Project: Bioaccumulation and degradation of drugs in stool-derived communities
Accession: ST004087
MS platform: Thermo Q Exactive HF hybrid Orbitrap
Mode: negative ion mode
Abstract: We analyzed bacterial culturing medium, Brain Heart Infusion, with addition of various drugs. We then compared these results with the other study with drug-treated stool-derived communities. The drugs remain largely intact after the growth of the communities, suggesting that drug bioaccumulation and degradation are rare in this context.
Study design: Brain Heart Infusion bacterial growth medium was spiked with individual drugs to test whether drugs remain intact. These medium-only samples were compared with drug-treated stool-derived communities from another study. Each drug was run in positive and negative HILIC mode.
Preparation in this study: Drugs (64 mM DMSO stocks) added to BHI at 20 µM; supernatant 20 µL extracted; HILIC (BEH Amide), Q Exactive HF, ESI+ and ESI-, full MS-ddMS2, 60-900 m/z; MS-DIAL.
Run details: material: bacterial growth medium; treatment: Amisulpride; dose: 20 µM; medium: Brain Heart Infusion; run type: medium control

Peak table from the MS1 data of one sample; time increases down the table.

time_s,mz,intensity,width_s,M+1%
48,285.182,1.7e5,3,-
48,187.061,1.6e5,7,-
48,299.161,1.5e5,9,-
48,171.066,1.4e5,6,-
48,439.224,1.3e5,2,-
49,216.087,1.5e6,7,11
49,309.101,1.2e6,4,18
49,84.950,1.0e6,6,-
49,301.141,1.0e6,5,16
49,374.144,7.8e5,4,21
49,331.156,7.7e5,3,-
49,194.045,5.5e5,4,-
49,255.135,5.4e5,6,-
49,329.013,5.1e5,5,27
49,328.157,3.6e5,3,-
49,509.209,3.6e5,3,-
49,233.012,3.4e5,5,-
49,148.043,3.2e5,14,-
49,283.007,3.2e5,5,-
49,183.780,2.5e5,4,-
49,184.078,2.5e5,4,-
49,171.029,2.4e5,5,-
49,285.146,2.2e5,2,-
49,372.182,2.1e5,2,-
49,281.115,1.9e5,7,-
49,491.251,1.9e5,3,-
49,439.256,1.8e5,5,-
49,179.034,1.7e5,4,-
49,228.087,1.6e5,11,-
49,245.049,1.5e5,5,-
49,179.038,1.5e5,5,-
49,235.003,1.5e5,16,-
49,349.013,1.4e5,24,-
49,313.032,1.3e5,5,-
49,94.029,1.3e5,3,-
49,263.035,1.3e5,5,-
49,480.172,1.2e6,2,22
49,151.006,8.5e5,5,-
49,112.016,6.7e5,3,-
49,138.055,4.1e5,13,-
49,232.028,3.2e5,3,-
49,266.115,3.1e5,4,-
49,325.141,2.9e5,8,-
49,271.167,2.6e5,5,-
49,410.210,2.5e5,4,-
49,182.388,2.3e5,3,-
49,110.691,2.1e5,3,-
49,132.867,2.0e5,10,-
49,212.056,1.6e5,7,-
49,305.151,1.3e5,4,-
49,342.204,1.2e6,6,16
49,243.135,8.9e5,5,-
49,283.130,7.1e5,11,-
49,389.052,5.2e5,7,-
49,425.209,5.0e5,4,-
49,227.089,3.3e5,4,-
49,424.225,3.1e5,2,-
49,256.950,2.8e5,4,-
49,257.078,2.8e5,5,-
49,269.151,2.5e5,8,-
49,247.109,2.2e5,3,-
49,260.078,2.1e5,5,-
49,218.997,2.0e5,5,-
49,297.109,1.9e5,5,-
49,239.104,1.7e5,5,-
49,467.082,1.7e5,3,-
49,72.774,1.6e5,3,-
49,289.121,1.6e5,11,-
49,193.053,1.5e5,5,-
49,172.991,1.5e5,6,-
49,72.775,1.5e5,3,-
49,273.146,1.3e5,6,-
49,95.024,1.3e5,5,-
49,172.066,1.3e5,5,-
50,287.125,4.8e5,9,-
50,357.167,4.4e5,6,-
50,173.062,3.7e5,6,-
50,200.056,3.7e5,3,-
50,248.060,3.6e5,4,-
50,246.991,3.6e5,2,-
50,334.056,2.7e5,5,-
50,303.099,2.7e5,5,-
50,315.922,2.1e5,3,-
50,444.156,2.1e5,2,-
50,316.120,1.7e5,5,-
50,293.055,1.7e5,5,-
50,215.053,1.7e5,2,-
50,282.019,1.5e5,2,-
50,183.030,1.3e5,7,-
50,229.119,1.2e6,7,15
50,231.077,1.0e6,5,16
50,425.173,5.1e5,3,-
50,182.028,3.9e5,8,-
50,276.112,3.4e5,9,-
50,102.019,3.0e5,5,-
50,149.024,2.6e5,5,-
50,290.107,2.6e5,6,-
50,230.067,1.8e5,7,-
50,304.048,1.8e5,6,-
50,117.928,1.6e5,5,-
50,487.145,1.6e5,2,-
50,417.199,1.5e5,4,-
50,286.177,1.3e5,5,-
51,115.039,1.5e6,8,-
51,194.996,6.7e5,6,-
51,254.067,6.4e5,4,-
51,142.050,3.4e5,11,-
51,215.067,2.9e5,3,-
51,173.926,2.0e5,5,-
51,359.078,1.7e5,3,-
51,246.044,1.6e5,5,-
51,188.073,1.3e5,4,-
51,321.109,1.2e5,7,-
51,332.059,7.8e5,5,-
51,134.046,7.8e5,6,-
51,114.019,6.4e5,5,-
51,262.097,3.3e5,4,-
51,304.079,3.1e5,5,-
51,119.036,2.1e5,2,-
51,432.145,2.0e5,3,-
51,239.997,1.9e5,6,-
51,155.001,1.6e5,4,-
51,308.081,1.5e5,5,-
51,447.192,1.4e5,2,-
51,234.061,1.3e5,2,-
51,153.066,1.3e5,5,-
52,325.120,1.1e6,6,21
52,272.104,9.7e5,6,-
52,182.045,5.4e5,8,-
52,253.083,5.0e5,3,-
52,257.067,4.1e5,7,-
52,288.109,3.5e5,6,-
52,279.057,2.6e5,5,-
52,601.159,2.5e5,3,-
52,217.065,2.4e5,5,-
52,75.008,2.4e5,11,-
52,237.088,1.9e5,4,-
52,325.045,1.6e5,5,-
52,303.131,1.5e5,4,-
52,136.991,1.4e6,3,-
52,169.061,8.5e5,5,-
52,318.110,7.9e5,6,-
52,277.060,7.5e5,6,-
52,129.019,4.5e5,5,-
52,296.082,3.8e5,4,-
52,243.081,3.4e5,3,-
52,168.066,2.1e5,7,-
52,135.010,1.9e5,5,-
52,105.016,1.6e5,3,-
52,241.083,1.3e6,5,-
52,272.125,8.9e5,5,13
52,341.044,6.6e5,4,17
52,143.034,6.5e5,4,-
52,538.209,6.3e5,4,32
52,301.083,2.5e5,5,-
52,199.072,2.2e5,7,-
52,143.045,2.1e5,5,-
52,432.181,1.9e5,2,-
52,567.246,1.9e5,4,-
52,169.014,1.4e5,3,-
53,468.247,9.4e5,5,26
53,127.039,2.5e5,7,-
53,80.964,2.2e5,7,-
53,207.008,1.4e5,3,-
53,355.076,4.7e5,4,-
53,306.109,1.8e5,4,-
54,309.109,8.9e5,5,20
54,273.108,1.8e5,5,-
54,537.166,1.5e5,4,-
54,206.013,1.4e5,5,-
54,242.086,1.4e5,5,-
54,610.292,7.2e5,3,32
54,286.141,7.0e5,5,19
54,483.212,6.6e5,4,29
54,219.077,5.9e5,6,16
54,514.231,4.7e5,5,25
54,204.087,2.7e5,2,-
54,517.230,2.2e5,3,-
54,368.165,2.2e5,2,-
54,181.061,1.9e5,4,-
54,431.161,1.8e5,3,-
54,319.113,1.4e5,5,-
54,260.104,1.1e6,6,-
54,275.104,1.0e6,4,-
54,482.262,7.5e5,4,31
54,197.129,5.4e5,5,-
54,60.279,5.2e5,5,-
54,263.104,4.8e5,6,-
54,386.113,4.6e5,3,-
54,181.098,3.3e5,4,-
54,171.946,3.2e5,4,-
54,169.098,2.5e5,5,-
54,502.231,2.1e5,4,-
54,223.109,1.9e5,10,-
54,779.293,1.4e5,2,-
55,505.229,8.3e5,4,-
55,60.280,5.1e5,5,-
55,242.117,4.1e5,5,-
55,128.071,3.6e5,4,-
55,248.078,2.4e5,5,-
